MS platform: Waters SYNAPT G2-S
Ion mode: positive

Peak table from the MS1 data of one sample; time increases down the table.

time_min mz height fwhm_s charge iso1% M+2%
11.61 696.1497 2.6e3 88 - - -
11.61 153.6126 2.2e3 33 - - -
11.61 234.1816 1.7e3 38 - - -
11.67 339.1073 6.8e3 21 1 26 -
11.67 246.1808 4.8e3 88 - - -
11.67 323.1334 3.9e3 26 - - -
11.67 696.3505 2.6e3 100 - - -
11.67 772.3840 2.5e3 29 3 77 -
11.67 767.3883 2.4e3 59 - - -
11.67 347.1206 2.2e3 38 - - -
11.67 264.0597 2.0e3 16 - - -
11.67 635.3394 2.0e3 45 2 56 -
11.67 280.0343 1.9e3 16 - - -
11.67 696.5522 1.8e3 88 - - -
11.67 595.3167 1.7e3 25 - - -
11.67 444.7534 1.7e3 50 - - -
11.75 301.1515 3.4e4 25 1 11 -
11.75 104.1070 8.8e3 29 - - -
11.75 276.1912 5.9e3 25 1 20 -
11.75 658.0161 3.8e3 47 3 102 -
11.75 356.0836 3.8e3 29 - - -
11.75 147.1128 3.6e3 42 - - -
11.75 258.1807 2.9e3 34 - - -
11.75 259.1286 2.5e3 54 - - -
11.75 241.1544 2.5e3 34 - - -
11.75 277.1388 2.5e3 59 - - -
11.75 242.0783 2.2e3 25 - - -
11.81 290.2067 4.8e3 29 - - -
11.81 390.1852 4.1e3 29 - - -
11.81 128.0706 3.3e3 47 - - -
11.81 282.1537 1.9e3 29 - - -
11.81 575.3246 1.9e3 17 - - -
11.89 664.1686 2.9e4 17 - - -
11.89 503.3163 1.3e4 55 1 27 -
11.89 157.0971 4.5e3 26 - - -
11.89 139.0864 3.7e3 29 - - -
11.89 536.3086 3.3e3 21 2 71 -
11.89 225.1240 2.6e3 59 - - -
11.89 814.3966 1.8e3 47 - - -
11.89 218.1862 1.7e3 97 - - -
